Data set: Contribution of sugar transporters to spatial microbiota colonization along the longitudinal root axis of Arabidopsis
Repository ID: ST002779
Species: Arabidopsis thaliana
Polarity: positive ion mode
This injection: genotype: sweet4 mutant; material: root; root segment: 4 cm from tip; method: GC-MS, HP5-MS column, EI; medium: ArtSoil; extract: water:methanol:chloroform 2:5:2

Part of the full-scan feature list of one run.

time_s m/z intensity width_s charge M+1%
1454 222.0 2.9e3 18 - -
1454 431.1 1.7e3 20 - -
1461 295.1 2.8e3 19 - -
1462 430.1 2.3e3 22 - -
1462 221.1 8.1e3 23 - -
1463 503.1 1.9e3 17 - -
1480 369.1 3.7e3 3 - -
1480 430.1 6.2e3 3 - -
1480 505.1 2.1e3 3 1 35
1481 295.1 7.6e3 3 1 31
1481 503.2 5.5e3 3 1 50
1481 429.1 1.3e4 3 - -
1481 223.0 3.5e3 3 - -
1481 400.9 2.4e3 3 1 35
1481 431.1 3.8e3 3 - -
1481 415.0 2.6e3 4 - -
1486 361.1 3.3e3 3 1 35
1486 204.1 4.9e3 4 - -
1496 195.0 2.2e3 120 - -
1497 236.1 6.3e3 3 - -
1497 179.0 5.6e3 3 1 22
1497 71.1 4.7e3 4 - -
1497 192.0 4.6e3 4 - -
1497 238.0 3.7e3 2 - -
1497 488.4 3.0e3 3 - -
1497 219.0 5.8e3 3 1 24
1497 237.0 2.4e3 3 - -
1497 203.0 1.7e3 4 - -
1497 126.0 1.9e3 89 - -
1497 489.3 1.8e3 2 1 32
1501 97.1 2.5e3 2 - -
1504 97.0 2.5e3 10 - -
1507 67.0 1.9e3 4 - -
1508 67.0 1.7e3 9 - -
1516 97.0 2.6e3 10 - -
1527 129.0 5.7e3 8 - -
1527 97.0 2.6e3 11 - -
1528 67.0 2.0e3 23 - -
1529 385.2 1.8e3 6 - -
1529 145.0 1.7e3 10 - -
1530 130.0 1.8e3 10 - -
1534 97.0 2.5e3 10 - -
1545 67.0 1.9e3 77 - -
1550 431.1 2.3e3 4 - -
1550 221.1 1.5e4 4 1 25
1550 295.1 5.2e3 3 - -
1550 296.0 1.9e3 3 - -
1551 355.1 1.3e4 4 1 38
1551 369.1 2.8e3 3 1 41
1551 429.1 8.9e3 4 1 43
1551 503.1 3.0e3 4 1 54
1551 97.0 2.6e3 25 - -
1551 415.0 2.2e3 5 - -
1555 316.2 6.4e3 3 - -
1556 175.1 3.6e3 6 - -
1558 316.8 1.7e3 1 - -
1570 96.9 2.2e3 12 - -
1581 96.9 2.1e3 3 - -
1582 96.9 2.1e3 6 - -
1600 183.1 2.0e3 3 1 23
